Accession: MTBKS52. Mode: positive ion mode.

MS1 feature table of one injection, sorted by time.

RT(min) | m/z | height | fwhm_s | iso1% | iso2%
14.95 | 1021.460 | 3.0e1 | 5 | - | -
14.95 | 291.612 | 2.4e1 | 12 | - | -
14.95 | 554.572 | 2.3e1 | 3 | - | -
14.95 | 664.676 | 2.1e1 | 5 | - | -
14.96 | 989.531 | 5.0e1 | 10 | - | -
14.96 | 483.269 | 4.4e1 | 9 | 38 | -
14.96 | 578.195 | 4.1e1 | 12 | - | -
14.96 | 312.267 | 2.9e1 | 5 | - | -
14.96 | 592.583 | 2.6e1 | 4 | - | -
14.97 | 271.093 | 6.1e1 | 14 | - | -
14.97 | 302.978 | 5.8e1 | 10 | - | -
14.97 | 650.666 | 2.4e1 | 6 | - | -
14.97 | 532.481 | 2.3e1 | 13 | - | -
14.97 | 623.621 | 2.3e1 | 6 | - | -
14.97 | 617.423 | 2.1e1 | 4 | - | -
14.98 | 245.880 | 3.4e1 | 4 | - | -
14.98 | 564.546 | 3.4e1 | 7 | - | -
14.98 | 574.529 | 3.1e1 | 5 | - | -
14.98 | 648.648 | 2.5e1 | 3 | - | -
14.98 | 529.245 | 2.4e1 | 3 | - | -
14.98 | 615.409 | 2.2e1 | 16 | - | -
14.98 | 549.520 | 1.9e1 | 11 | - | -
14.98 | 223.994 | 3.6e1 | 7 | - | -
14.98 | 639.401 | 3.4e1 | 4 | - | -
14.98 | 582.588 | 2.3e1 | 5 | - | -
14.98 | 767.452 | 2.2e1 | 5 | - | -
14.98 | 843.432 | 2.0e1 | 4 | - | -
14.99 | 354.336 | 7.8e1 | 7 | - | -
14.99 | 639.123 | 5.6e1 | 7 | - | -
14.99 | 335.166 | 2.8e1 | 4 | - | -
14.99 | 270.599 | 2.7e1 | 5 | - | -
14.99 | 341.159 | 2.4e1 | 4 | - | -
15.00 | 243.887 | 8.0e1 | 12 | - | -
15.00 | 496.487 | 3.8e1 | 5 | - | -
15.00 | 566.566 | 2.9e1 | 4 | - | -
15.00 | 634.620 | 2.7e1 | 6 | - | -
15.01 | 483.277 | 3.5e1 | 3 | - | -
15.01 | 165.991 | 3.4e1 | 11 | - | -
15.01 | 647.438 | 2.7e1 | 2 | - | -
15.01 | 831.498 | 2.4e1 | 4 | - | -
15.01 | 713.480 | 2.4e1 | 3 | - | -
15.01 | 588.560 | 2.2e1 | 4 | - | -
15.01 | 110.016 | 2.2e1 | 5 | - | -
15.01 | 841.417 | 1.9e1 | 4 | - | -
15.02 | 608.609 | 3.6e1 | 5 | - | -
15.02 | 599.416 | 3.3e1 | 4 | - | -
15.02 | 991.553 | 1.9e1 | 6 | - | -
15.03 | 527.240 | 4.9e1 | 17 | - | -
15.03 | 624.641 | 3.5e1 | 3 | - | -
15.03 | 967.544 | 3.0e1 | 11 | - | -
15.03 | 606.593 | 2.9e1 | 14 | - | -
15.03 | 138.981 | 2.3e1 | 6 | - | -
15.03 | 1009.504 | 2.0e1 | 8 | - | -
15.04 | 186.981 | 5.6e1 | 4 | - | -
15.04 | 510.501 | 3.2e1 | 4 | - | -
15.04 | 632.607 | 3.1e1 | 4 | - | -
15.04 | 578.185 | 2.6e1 | 7 | - | -
15.04 | 560.528 | 2.3e1 | 8 | - | -
15.04 | 660.629 | 2.2e1 | 4 | - | -
15.04 | 167.987 | 2.0e1 | 5 | - | -
15.05 | 512.521 | 2.4e1 | 3 | - | -
15.05 | 498.500 | 2.3e1 | 4 | - | -
15.05 | 580.213 | 2.3e1 | 8 | - | -
15.06 | 621.274 | 6.1e1 | 5 | 45 | -
15.06 | 302.974 | 3.9e1 | 6 | - | -
15.06 | 223.988 | 3.7e1 | 6 | - | -
15.06 | 449.257 | 3.7e1 | 6 | - | -
15.06 | 534.503 | 3.1e1 | 7 | - | -
15.06 | 526.536 | 2.4e1 | 7 | - | -
15.06 | 624.654 | 2.3e1 | 4 | - | -
15.06 | 1011.528 | 2.1e1 | 8 | - | -
15.06 | 709.118 | 2.1e1 | 8 | - | -
15.06 | 991.539 | 1.9e1 | 6 | - | -
15.07 | 606.600 | 3.3e1 | 9 | - | -
15.07 | 596.608 | 2.8e1 | 3 | - | -
15.07 | 648.641 | 2.7e1 | 3 | - | -
15.07 | 603.422 | 2.6e1 | 4 | - | -
15.07 | 610.634 | 2.4e1 | 5 | - | -
15.07 | 244.890 | 2.0e1 | 11 | - | -
15.07 | 110.019 | 2.0e1 | 24 | - | -
15.08 | 641.118 | 3.9e1 | 4 | - | -
15.08 | 532.493 | 2.5e1 | 6 | - | -
15.08 | 156.995 | 2.3e1 | 3 | - | -
15.08 | 658.628 | 2.0e1 | 3 | - | -
15.08 | 672.641 | 1.9e1 | 5 | - | -
15.09 | 639.130 | 4.4e1 | 5 | - | -
15.09 | 829.523 | 3.5e1 | 3 | - | -
15.09 | 554.431 | 2.9e1 | 8 | - | -
15.09 | 646.623 | 2.7e1 | 5 | - | -
15.09 | 1021.445 | 2.5e1 | 3 | - | -
15.09 | 265.257 | 2.4e1 | 5 | - | -
15.09 | 309.305 | 1.8e1 | 3 | - | -
15.09 | 543.204 | 5.1e1 | 5 | - | -
15.09 | 101.010 | 4.7e1 | 16 | - | -
15.09 | 494.467 | 2.5e1 | 13 | - | -
15.09 | 113.965 | 2.3e1 | 16 | - | -
15.09 | 652.675 | 2.0e1 | 4 | - | -
15.09 | 480.457 | 2.0e1 | 4 | - | -
15.09 | 256.914 | 1.9e1 | 6 | - | -
15.10 | 733.441 | 3.1e1 | 7 | - | -
15.10 | 578.569 | 2.8e1 | 4 | - | -
15.10 | 666.674 | 2.6e1 | 5 | - | -
15.10 | 645.606 | 2.0e1 | 8 | - | -
15.11 | 145.957 | 4.2e1 | 13 | - | -
15.11 | 559.380 | 4.1e1 | 7 | - | -
15.11 | 453.782 | 3.2e1 | 14 | - | -
15.11 | 588.551 | 3.1e1 | 11 | - | -
15.12 | 140.997 | 7.2e1 | 20 | - | -
15.12 | 182.966 | 5.6e1 | 18 | - | -
15.12 | 144.984 | 4.2e1 | 12 | - | -
15.12 | 559.392 | 3.2e1 | 7 | - | -
15.12 | 138.977 | 2.8e1 | 4 | - | -
15.12 | 506.469 | 2.4e1 | 5 | - | -
15.12 | 531.264 | 2.2e1 | 3 | - | -
15.13 | 284.912 | 3.4e1 | 15 | - | -
15.13 | 546.496 | 3.1e1 | 11 | - | -
15.13 | 650.663 | 2.3e1 | 4 | 58 | -
15.14 | 115.966 | 6.6e1 | 37 | - | -
15.14 | 510.497 | 3.6e1 | 4 | - | -
15.15 | 616.588 | 2.4e1 | 6 | - | -
15.15 | 691.694 | 2.1e1 | 7 | - | -
15.15 | 492.456 | 2.1e1 | 13 | - | -
15.15 | 508.272 | 7.1e1 | 18 | - | -
15.15 | 165.992 | 4.9e1 | 34 | - | -
15.15 | 466.271 | 4.7e1 | 7 | - | -
15.15 | 572.511 | 2.7e1 | 5 | - | -
15.15 | 658.620 | 2.3e1 | 11 | - | -
15.15 | 586.542 | 2.2e1 | 8 | - | -
15.15 | 609.614 | 2.2e1 | 6 | - | -
15.15 | 605.597 | 2.1e1 | 6 | - | -
15.16 | 590.567 | 3.6e1 | 8 | - | -
15.16 | 927.256 | 2.5e1 | 6 | - | -
15.16 | 685.131 | 2.1e1 | 5 | - | -
15.17 | 142.987 | 3.6e1 | 4 | - | -
15.17 | 578.559 | 3.4e1 | 4 | - | -
15.17 | 271.096 | 2.3e1 | 3 | - | -
15.17 | 674.651 | 2.2e1 | 5 | - | -
15.17 | 167.991 | 2.1e1 | 12 | - | -
15.17 | 537.526 | 1.9e1 | 4 | - | -
15.17 | 480.456 | 1.9e1 | 5 | - | -
15.18 | 599.408 | 4.6e1 | 6 | - | -
15.18 | 543.198 | 4.6e1 | 6 | - | -
15.18 | 594.604 | 3.9e1 | 6 | - | -
15.18 | 620.600 | 3.5e1 | 7 | - | -
15.18 | 632.611 | 3.3e1 | 9 | - | -
15.18 | 314.279 | 3.2e1 | 10 | - | -
15.18 | 646.637 | 2.7e1 | 3 | - | -
15.18 | 581.580 | 2.6e1 | 7 | - | -
15.18 | 633.426 | 2.5e1 | 7 | - | -
15.18 | 630.587 | 2.4e1 | 5 | - | -
15.18 | 156.991 | 2.3e1 | 10 | - | -
15.18 | 616.416 | 2.3e1 | 4 | - | -
15.19 | 515.356 | 4.6e1 | 10 | - | -
15.19 | 604.588 | 3.0e1 | 4 | - | -
15.19 | 526.530 | 3.0e1 | 5 | - | -
15.19 | 927.235 | 1.8e1 | 6 | - | -
15.20 | 599.422 | 3.6e1 | 4 | - | -
15.20 | 302.975 | 3.4e1 | 5 | - | -
15.20 | 553.552 | 2.6e1 | 5 | - | -
15.20 | 413.278 | 2.1e1 | 3 | - | -
15.20 | 483.279 | 2.0e1 | 4 | - | -
15.20 | 606.590 | 3.5e1 | 5 | - | -
15.20 | 646.614 | 2.5e1 | 3 | - | -
15.20 | 516.362 | 2.5e1 | 6 | - | -
15.20 | 690.684 | 2.3e1 | 7 | - | -
15.20 | 661.645 | 1.9e1 | 4 | - | -
15.20 | 544.497 | 1.9e1 | 5 | - | -
15.21 | 660.636 | 2.4e1 | 4 | - | -
15.21 | 244.883 | 2.0e1 | 6 | - | -
15.22 | 634.628 | 3.7e1 | 12 | - | -
15.22 | 542.210 | 3.4e1 | 7 | - | -
15.22 | 871.490 | 3.0e1 | 3 | - | -
15.22 | 591.570 | 2.9e1 | 12 | - | -
15.22 | 532.490 | 2.5e1 | 5 | - | -
15.22 | 512.522 | 2.4e1 | 5 | - | -
15.22 | 266.115 | 2.4e1 | 4 | - | -
15.22 | 686.657 | 2.2e1 | 4 | - | -
15.22 | 647.618 | 2.2e1 | 5 | - | -
15.23 | 830.501 | 5.4e1 | 5 | - | -
15.23 | 142.991 | 4.7e1 | 23 | - | -
15.23 | 608.612 | 4.1e1 | 12 | - | -
15.23 | 610.630 | 3.4e1 | 6 | - | -
15.23 | 642.592 | 2.7e1 | 5 | - | -
15.23 | 825.544 | 2.0e1 | 6 | - | -
15.23 | 509.493 | 2.0e1 | 5 | - | -
15.24 | 564.557 | 3.9e1 | 3 | - | -
15.24 | 223.992 | 3.8e1 | 7 | - | -
15.24 | 534.506 | 3.6e1 | 8 | - | -
15.24 | 624.643 | 3.4e1 | 12 | - | -
15.24 | 114.016 | 2.8e1 | 31 | - | -
15.24 | 678.683 | 2.8e1 | 10 | - | -
15.24 | 824.553 | 2.4e1 | 7 | - | -
15.24 | 472.337 | 1.9e1 | 4 | - | -
15.25 | 144.982 | 5.0e1 | 8 | - | -
15.25 | 101.508 | 4.3e1 | 35 | - | -
15.25 | 620.608 | 3.7e1 | 5 | - | -
15.25 | 609.604 | 2.7e1 | 5 | - | -
15.25 | 482.475 | 2.4e1 | 7 | - | -
15.25 | 555.567 | 2.0e1 | 4 | - | -
15.25 | 579.572 | 2.0e1 | 6 | - | -
15.25 | 561.523 | 2.0e1 | 3 | - | -
15.26 | 594.596 | 5.2e1 | 4 | - | -
15.26 | 650.648 | 3.2e1 | 8 | - | -
15.26 | 660.627 | 3.0e1 | 5 | - | -
15.26 | 767.475 | 2.0e1 | 6 | - | -
15.26 | 471.331 | 5.6e1 | 7 | - | -
15.26 | 508.485 | 3.5e1 | 12 | - | -
15.26 | 565.551 | 2.7e1 | 8 | - | -
15.26 | 839.501 | 2.4e1 | 7 | - | -
15.26 | 651.652 | 2.3e1 | 8 | - | -
15.27 | 186.985 | 5.4e1 | 4 | - | -
15.27 | 552.555 | 3.9e1 | 3 | - | -
15.27 | 527.231 | 3.5e1 | 5 | - | -
15.27 | 515.351 | 2.9e1 | 5 | - | -
15.27 | 644.620 | 2.1e1 | 4 | - | -
15.28 | 566.564 | 5.1e1 | 6 | - | -
15.28 | 393.206 | 4.5e1 | 5 | - | -
15.28 | 543.207 | 3.9e1 | 12 | - | -
15.28 | 546.501 | 3.0e1 | 5 | - | -
15.28 | 676.680 | 2.9e1 | 6 | - | -
15.28 | 588.547 | 2.9e1 | 4 | - | -
15.28 | 647.639 | 2.6e1 | 16 | - | -
15.28 | 664.672 | 2.5e1 | 6 | - | -
15.29 | 799.535 | 8.0e1 | 13 | - | -
15.29 | 630.600 | 3.6e1 | 9 | - | -
15.29 | 537.163 | 2.9e1 | 4 | - | -
15.29 | 574.537 | 2.9e1 | 10 | - | -
15.29 | 794.579 | 2.7e1 | 10 | 63 | -
15.29 | 256.912 | 2.0e1 | 3 | - | -
15.30 | 427.304 | 5.3e1 | 5 | - | -
15.30 | 186.981 | 5.3e1 | 4 | - | -
15.30 | 562.543 | 4.5e1 | 6 | - | -
15.30 | 595.603 | 4.1e1 | 5 | - | -
15.30 | 138.980 | 3.6e1 | 25 | - | -
15.30 | 560.516 | 3.6e1 | 5 | - | -
15.30 | 649.205 | 3.5e1 | 5 | - | -
15.30 | 625.268 | 3.4e1 | 5 | - | -
15.30 | 657.264 | 2.7e1 | 4 | - | -
15.30 | 607.597 | 2.7e1 | 4 | - | -
15.30 | 515.356 | 2.6e1 | 8 | - | -
15.30 | 265.249 | 2.5e1 | 4 | - | -
15.30 | 765.472 | 2.5e1 | 8 | - | -
15.30 | 633.610 | 2.2e1 | 4 | - | -
15.31 | 554.174 | 7.9e1 | 4 | - | -
15.31 | 538.532 | 4.5e1 | 16 | - | -
15.31 | 496.483 | 3.6e1 | 17 | - | -
15.31 | 575.107 | 3.6e1 | 4 | - | -
15.31 | 967.570 | 3.4e1 | 6 | 63 | -
15.31 | 270.280 | 2.9e1 | 5 | - | -
15.31 | 556.178 | 2.9e1 | 4 | - | -
15.31 | 544.488 | 2.7e1 | 13 | - | -
15.31 | 523.501 | 2.2e1 | 12 | - | -
15.31 | 700.679 | 2.0e1 | 10 | - | -
15.31 | 423.305 | 6.9e1 | 4 | - | -
15.31 | 441.321 | 5.2e1 | 3 | 33 | -
15.31 | 540.542 | 4.9e1 | 5 | - | -
15.31 | 556.169 | 3.0e1 | 3 | - | -
15.31 | 614.564 | 2.6e1 | 10 | - | -
15.31 | 767.464 | 2.5e1 | 4 | - | -
15.31 | 715.191 | 2.3e1 | 5 | - | -
15.31 | 146.984 | 2.3e1 | 7 | - | -
15.32 | 606.591 | 4.4e1 | 4 | - | -
15.32 | 633.417 | 3.8e1 | 5 | - | -
15.32 | 591.568 | 2.8e1 | 4 | - | -
15.32 | 485.290 | 2.7e1 | 19 | - | -
15.32 | 537.520 | 2.7e1 | 2 | - | -
15.32 | 688.680 | 2.3e1 | 9 | - | -
15.33 | 427.306 | 6.0e1 | 7 | 30 | -
15.33 | 600.418 | 5.2e1 | 4 | - | -
15.33 | 524.522 | 5.0e1 | 6 | - | -
15.33 | 510.504 | 4.2e1 | 12 | - | -
15.33 | 605.593 | 3.4e1 | 3 | - | -
15.33 | 114.014 | 2.7e1 | 6 | - | -
15.33 | 563.534 | 2.6e1 | 5 | - | -
15.33 | 302.979 | 2.4e1 | 3 | - | -
15.33 | 585.202 | 1.8e1 | 3 | - | -
15.34 | 529.251 | 5.9e1 | 18 | - | -
15.34 | 636.634 | 3.9e1 | 11 | - | -
15.34 | 610.622 | 3.5e1 | 3 | - | -
15.34 | 531.272 | 2.8e1 | 13 | - | -
15.34 | 539.540 | 2.6e1 | 7 | - | -
15.34 | 117.963 | 2.5e1 | 18 | - | -
15.34 | 621.616 | 2.2e1 | 8 | - | -
15.35 | 427.296 | 6.1e1 | 9 | - | -
15.35 | 622.623 | 5.6e1 | 21 | - | -
15.35 | 617.426 | 4.5e1 | 5 | - | -
15.35 | 599.410 | 4.4e1 | 9 | - | -
15.35 | 543.198 | 3.6e1 | 10 | - | -
15.35 | 648.641 | 3.3e1 | 6 | - | -
15.35 | 666.672 | 2.6e1 | 5 | - | -
15.36 | 100.012 | 5.7e1 | 43 | - | -
15.36 | 619.595 | 3.3e1 | 9 | - | -
15.36 | 692.630 | 3.3e1 | 6 | - | -
15.36 | 602.564 | 3.3e1 | 5 | - | -
15.36 | 676.667 | 2.8e1 | 4 | - | -
15.36 | 146.981 | 2.7e1 | 4 | - | -
15.36 | 518.472 | 1.9e1 | 7 | - | -
15.36 | 524.515 | 5.5e1 | 15 | - | -
15.36 | 580.582 | 5.4e1 | 22 | - | -
15.36 | 383.274 | 5.4e1 | 6 | 25 | -
15.36 | 223.988 | 3.8e1 | 13 | - | -
15.36 | 574.532 | 3.5e1 | 6 | - | -
15.36 | 660.639 | 3.0e1 | 6 | - | -
15.37 | 186.984 | 5.1e1 | 4 | - | -
15.37 | 245.880 | 3.6e1 | 27 | - | -
15.37 | 686.663 | 2.6e1 | 3 | - | -
15.38 | 620.604 | 4.8e1 | 4 | - | -
15.38 | 644.606 | 3.7e1 | 22 | - | -
15.38 | 572.528 | 2.8e1 | 5 | - | -
15.38 | 579.573 | 2.7e1 | 4 | - | -
15.38 | 506.474 | 2.4e1 | 11 | - | -
15.39 | 566.571 | 6.1e1 | 3 | - | -
15.39 | 538.533 | 5.7e1 | 7 | - | -
15.39 | 590.562 | 4.6e1 | 13 | - | -
15.39 | 593.579 | 3.5e1 | 8 | - | -
15.39 | 553.549 | 2.8e1 | 8 | - | -
15.39 | 471.249 | 2.2e1 | 4 | - | -
15.39 | 511.506 | 2.1e1 | 7 | - | -
15.39 | 690.685 | 2.0e1 | 5 | - | -
15.39 | 625.649 | 1.9e1 | 8 | - | -
15.40 | 646.625 | 3.8e1 | 9 | - | -
15.40 | 678.682 | 2.4e1 | 4 | - | -
15.41 | 576.549 | 5.1e1 | 11 | 55 | -
15.41 | 604.574 | 4.6e1 | 6 | - | -
15.41 | 618.598 | 4.1e1 | 4 | - | -
15.41 | 317.283 | 3.3e1 | 4 | - | -
15.41 | 600.549 | 2.6e1 | 3 | - | -
15.41 | 672.639 | 2.4e1 | 7 | - | -
15.41 | 544.484 | 2.3e1 | 4 | - | -
15.41 | 765.465 | 2.2e1 | 4 | - | -
15.42 | 634.629 | 5.2e1 | 9 | - | -
15.42 | 534.505 | 4.3e1 | 16 | - | -
15.42 | 630.589 | 3.2e1 | 4 | 63 | -
15.42 | 146.978 | 2.5e1 | 11 | - | -
15.42 | 839.502 | 2.5e1 | 4 | - | -
15.42 | 675.664 | 2.2e1 | 5 | - | -
15.42 | 577.543 | 2.1e1 | 4 | - | -
15.42 | 624.634 | 4.1e1 | 11 | - | -
15.42 | 284.914 | 3.8e1 | 5 | - | -
15.42 | 650.647 | 3.6e1 | 3 | - | -
15.42 | 581.588 | 2.9e1 | 9 | - | -
15.42 | 551.543 | 2.9e1 | 4 | - | -
15.42 | 482.477 | 2.7e1 | 4 | - | -
15.42 | 649.639 | 2.7e1 | 5 | - | -
15.42 | 609.607 | 2.4e1 | 6 | - | -
15.42 | 541.555 | 2.2e1 | 8 | - | -
15.42 | 528.536 | 2.1e1 | 5 | - | -
15.43 | 383.279 | 5.5e1 | 6 | - | -
15.43 | 604.583 | 4.6e1 | 13 | - | -
15.43 | 596.613 | 3.9e1 | 7 | - | -
15.43 | 621.603 | 3.1e1 | 6 | - | -
15.43 | 553.558 | 2.8e1 | 5 | - | -
15.43 | 539.537 | 2.5e1 | 7 | - | -
15.43 | 628.599 | 2.4e1 | 4 | - | -
15.43 | 542.567 | 2.1e1 | 7 | - | -
15.43 | 167.987 | 1.9e1 | 9 | - | -
15.43 | 369.296 | 1.9e1 | 4 | - | -
15.43 | 453.792 | 1.9e1 | 5 | - | -
15.44 | 578.564 | 6.3e1 | 13 | - | -
15.44 | 526.535 | 5.0e1 | 14 | - | -
15.44 | 602.574 | 4.1e1 | 4 | - | -
15.44 | 775.454 | 3.0e1 | 4 | - | -
15.44 | 651.671 | 2.3e1 | 4 | - | -
15.44 | 337.276 | 2.2e1 | 3 | - | -
15.45 | 508.275 | 6.8e1 | 27 | - | -
15.45 | 594.603 | 5.4e1 | 5 | - | -
15.45 | 674.662 | 2.6e1 | 8 | - | -
15.45 | 146.983 | 2.2e1 | 4 | - | -
15.45 | 677.673 | 2.0e1 | 5 | - | -
15.46 | 608.603 | 5.3e1 | 11 | - | -
15.46 | 562.534 | 4.8e1 | 24 | - | -
15.46 | 616.582 | 3.7e1 | 2 | - | -
15.46 | 494.457 | 2.9e1 | 8 | - | -
15.46 | 678.695 | 2.8e1 | 4 | - | -
15.46 | 449.269 | 2.8e1 | 13 | - | -
15.46 | 484.485 | 2.5e1 | 13 | - | -
15.46 | 465.260 | 2.3e1 | 9 | - | -
15.46 | 661.650 | 2.1e1 | 4 | - | -
15.46 | 542.199 | 2.0e1 | 9 | - | -
15.47 | 541.208 | 5.3e1 | 6 | - | -
15.47 | 632.604 | 4.7e1 | 8 | - | -
15.47 | 182.966 | 4.0e1 | 14 | - | -
15.47 | 575.543 | 3.4e1 | 4 | - | -
15.47 | 690.695 | 2.6e1 | 3 | - | -
15.47 | 492.458 | 2.2e1 | 6 | - | -
15.47 | 523.509 | 2.1e1 | 4 | - | -
15.47 | 731.419 | 2.0e1 | 4 | - | -
15.47 | 729.419 | 6.5e1 | 5 | - | -
15.47 | 494.467 | 3.2e1 | 8 | - | -
15.47 | 555.571 | 2.2e1 | 5 | - | -
15.47 | 572.518 | 2.1e1 | 3 | - | -
15.48 | 620.614 | 5.3e1 | 9 | - | -
15.48 | 522.496 | 4.2e1 | 10 | - | -
15.48 | 660.635 | 3.5e1 | 10 | - | -
15.48 | 637.645 | 3.0e1 | 8 | - | -
15.48 | 579.572 | 3.0e1 | 9 | - | -
15.48 | 581.574 | 2.5e1 | 9 | - | -
15.48 | 839.489 | 2.2e1 | 5 | - | -
15.48 | 714.684 | 2.2e1 | 4 | - | -
15.49 | 334.313 | 6.2e1 | 6 | - | -
